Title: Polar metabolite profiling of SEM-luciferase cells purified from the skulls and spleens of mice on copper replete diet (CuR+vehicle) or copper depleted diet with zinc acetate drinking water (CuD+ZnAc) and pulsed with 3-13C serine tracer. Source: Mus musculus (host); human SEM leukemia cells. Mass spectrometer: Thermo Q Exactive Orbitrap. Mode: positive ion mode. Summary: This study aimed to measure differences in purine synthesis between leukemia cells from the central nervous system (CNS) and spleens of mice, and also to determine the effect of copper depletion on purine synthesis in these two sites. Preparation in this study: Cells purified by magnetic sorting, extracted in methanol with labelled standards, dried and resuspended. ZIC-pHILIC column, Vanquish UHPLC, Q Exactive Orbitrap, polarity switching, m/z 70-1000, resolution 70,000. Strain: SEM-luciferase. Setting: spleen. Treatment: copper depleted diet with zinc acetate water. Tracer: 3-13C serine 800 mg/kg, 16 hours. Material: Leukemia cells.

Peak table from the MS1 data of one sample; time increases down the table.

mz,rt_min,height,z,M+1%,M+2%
74.099,0.11,9.2e4,-,-,-
179.034,0.15,1.0e5,-,-,-
449.341,0.17,1.2e5,-,-,-
198.112,0.19,8.5e4,-,-,-
98.071,0.21,4.6e5,-,-,-
117.065,0.21,1.7e5,-,-,-
129.138,0.21,1.2e5,-,-,-
115.086,0.21,1.1e5,-,-,-
143.081,0.21,1.0e5,-,-,-
127.050,0.21,8.8e4,-,-,-
152.081,0.23,1.0e5,-,-,-
285.280,0.27,3.0e5,-,-,-
814.431,0.27,1.1e5,-,-,-
78.834,0.27,1.0e5,-,-,-
547.486,0.27,9.6e4,-,-,-
186.075,0.27,8.6e4,-,-,-
377.307,0.29,9.4e4,-,-,-
270.235,0.31,9.7e4,-,-,-
753.377,0.31,9.0e4,-,-,-
236.160,0.31,8.9e4,-,-,-
421.313,0.33,1.1e5,-,-,-
651.437,0.33,1.1e5,-,-,-
302.184,0.33,1.0e5,-,-,-
311.257,0.33,1.0e5,-,-,-
137.096,0.33,9.1e4,-,-,-
536.131,0.33,9.1e4,-,-,-
216.156,0.35,1.2e5,-,-,-
360.221,0.35,1.0e5,-,-,-
299.062,0.35,9.5e4,-,-,-
527.401,0.35,9.1e4,-,-,-
309.215,0.37,8.7e4,-,-,-
230.198,0.39,8.1e4,-,-,-
269.203,0.41,9.5e4,-,-,-
139.987,0.41,8.8e4,-,-,-
287.242,0.44,1.2e5,-,-,-
86.060,0.44,1.2e5,-,-,-
316.271,0.44,9.5e4,-,-,-
341.300,0.46,2.3e5,-,-,-
354.971,0.46,1.0e5,-,-,-
144.157,0.46,8.3e4,-,-,-
71.938,0.48,1.0e6,-,-,-
290.231,0.48,1.1e5,-,-,-
648.371,0.48,1.1e5,-,-,-
254.169,0.48,1.0e5,-,-,-
142.086,0.48,9.0e4,-,-,-
432.255,0.50,1.3e5,-,-,-
210.195,0.50,1.1e5,-,-,-
194.084,0.52,1.1e5,-,-,-
290.874,0.52,1.1e5,-,-,-
234.181,0.52,1.0e5,-,-,-
120.044,0.52,9.4e4,-,-,-
512.252,0.52,9.4e4,-,-,-
647.352,0.52,9.1e4,-,-,-
753.487,0.52,8.4e4,-,-,-
123.116,0.52,8.1e4,-,-,-
313.273,0.54,1.4e5,-,-,-
72.162,0.54,1.1e5,-,-,-
782.536,0.56,1.0e5,-,-,-
152.106,0.56,9.7e4,-,-,-
316.198,0.56,8.5e4,-,-,-
70.065,0.60,9.5e4,-,-,-
214.142,0.60,9.0e4,-,-,-
124.039,0.60,9.0e4,-,-,-
121.101,0.60,8.2e4,-,-,-
103.086,0.62,4.5e5,-,-,-
119.081,0.62,3.5e5,-,-,-
128.118,0.62,2.1e5,-,-,-
99.091,0.62,1.1e5,-,-,-
140.106,0.62,9.9e4,-,-,-
115.050,0.62,9.5e4,-,-,-
87.055,0.64,9.5e4,-,-,-
336.297,0.68,1.2e5,-,-,-
328.991,0.68,1.1e5,-,-,-
147.091,0.68,1.1e5,-,-,-
340.866,0.68,9.3e4,-,-,-
445.309,0.68,8.9e4,-,-,-
286.088,0.70,1.1e5,-,-,-
312.264,0.74,1.1e5,-,-,-
201.167,0.74,1.0e5,-,-,-
344.300,0.74,9.4e4,-,-,-
278.238,0.76,2.5e5,-,-,-
126.102,0.76,2.4e5,-,-,-
143.081,0.78,1.4e5,-,-,-
517.322,0.78,1.4e5,-,-,-
182.080,0.78,8.9e4,-,-,-
183.137,0.78,8.5e4,-,-,-
112.086,0.80,1.0e6,-,-,-
97.076,0.80,3.7e5,-,-,-
145.097,0.80,3.0e5,-,-,-
115.086,0.80,2.7e5,-,-,-
117.065,0.80,2.4e5,-,-,-
155.081,0.80,1.3e5,-,-,-
144.113,0.80,1.2e5,-,-,-
123.091,0.80,1.1e5,-,-,-
95.060,0.80,9.7e4,-,-,-
214.226,0.80,9.4e4,-,-,-
483.379,0.81,1.2e5,-,-,-
354.971,0.81,1.0e5,-,-,-
326.291,0.81,9.0e4,-,-,-
215.180,0.81,8.5e4,-,-,-
71.938,0.83,9.4e5,-,-,-
460.243,0.83,1.1e5,-,-,-
72.162,0.83,1.0e5,-,-,-
814.432,0.83,9.8e4,-,-,-
198.112,0.83,9.5e4,-,-,-
473.314,0.85,1.2e5,-,-,-
147.091,0.85,1.2e5,-,-,-
184.919,0.85,8.9e4,-,-,-
439.356,0.87,1.1e5,-,-,-
388.250,0.87,9.1e4,-,-,-
234.913,0.89,3.0e5,-,-,-
421.313,0.89,1.1e5,-,-,-
152.106,0.89,1.1e5,-,-,-
522.218,0.89,1.0e5,-,-,-
129.065,0.89,8.3e4,-,-,-
651.437,0.91,1.0e5,-,-,-
214.142,0.93,1.1e5,-,-,-
502.213,0.93,8.4e4,-,-,-
340.332,0.95,1.1e5,-,-,-
112.112,0.95,1.1e5,-,-,-
75.093,0.95,8.7e4,-,-,-
556.408,0.97,1.4e5,-,-,-
284.197,0.97,1.2e5,-,-,-
243.201,0.97,1.1e5,-,-,-
128.106,0.97,1.1e5,-,-,-
98.071,0.99,9.0e5,-,-,-
136.086,0.99,5.4e5,-,-,-
175.097,0.99,3.4e5,-,-,-
165.113,0.99,3.4e5,-,-,-
152.081,0.99,3.1e5,-,-,-
149.082,0.99,2.9e5,-,-,-
168.112,0.99,2.9e5,-,-,-
126.102,0.99,2.9e5,-,-,-
123.066,0.99,2.9e5,-,-,-
202.108,0.99,2.8e5,-,-,-
138.066,0.99,2.8e5,-,-,-
191.092,0.99,2.8e5,-,-,-
126.066,0.99,2.7e5,-,-,-
110.071,0.99,2.7e5,-,-,-
150.102,0.99,2.5e5,-,-,-
148.086,0.99,2.4e5,-,-,-
127.086,0.99,2.4e5,-,-,-
476.299,0.99,2.3e5,-,-,-
167.092,0.99,2.1e5,-,-,-
139.097,0.99,2.1e5,-,-,-
169.108,0.99,2.0e5,-,-,-
168.076,0.99,2.0e5,-,-,-
178.097,0.99,1.9e5,-,-,-
139.086,0.99,1.9e5,-,-,-
165.076,0.99,1.8e5,-,-,-
114.066,0.99,1.8e5,-,-,-
118.122,0.99,1.4e5,-,-,-
161.081,0.99,1.3e5,-,-,-
114.054,0.99,1.3e5,-,-,-
228.119,0.99,1.3e5,-,-,-
137.070,0.99,1.3e5,-,-,-
129.102,0.99,1.2e5,-,-,-
153.113,0.99,1.2e5,-,-,-
238.175,0.99,1.2e5,-,-,-
168.157,0.99,1.0e5,-,-,-
472.334,0.99,1.0e5,-,-,-
283.181,1.01,8.6e4,-,-,-
137.082,1.03,6.4e5,-,-,-
154.097,1.03,4.7e5,-,-,-
179.092,1.03,3.8e5,-,-,-
193.108,1.03,3.7e5,-,-,-
163.097,1.03,3.7e5,-,-,-
166.097,1.03,3.3e5,-,-,-
155.092,1.03,2.7e5,-,-,-
170.092,1.03,2.5e5,-,-,-
177.113,1.03,2.3e5,-,-,-
164.081,1.03,2.0e5,-,-,-
230.135,1.03,1.2e5,-,-,-
151.097,1.05,4.2e5,-,-,-
156.076,1.05,1.9e5,-,-,-
87.055,1.05,1.3e5,-,-,-
162.091,1.05,1.1e5,-,-,-
413.371,1.07,2.0e5,-,-,-
191.142,1.07,1.7e5,-,-,-
439.356,1.07,1.4e5,-,-,-
146.925,1.07,1.4e5,-,-,-
286.088,1.07,1.2e5,-,-,-
133.079,1.07,1.1e5,-,-,-
452.369,1.07,1.0e5,-,-,-
411.336,1.07,9.8e4,-,-,-
647.352,1.07,9.7e4,-,-,-
753.487,1.07,9.6e4,-,-,-
269.027,1.07,8.6e4,-,-,-
140.106,1.07,8.5e4,-,-,-
301.078,1.07,8.4e4,-,-,-
168.945,1.09,2.8e5,-,-,-
184.919,1.09,1.4e5,-,-,-
808.552,1.09,1.1e5,-,-,-
222.109,1.09,1.1e5,-,-,-
221.014,1.09,9.4e4,-,-,-
164.143,1.11,1.0e5,-,-,-
144.157,1.11,1.0e5,-,-,-
198.112,1.11,8.7e4,-,-,-
651.437,1.11,8.4e4,-,-,-
814.432,1.13,1.1e5,-,-,-
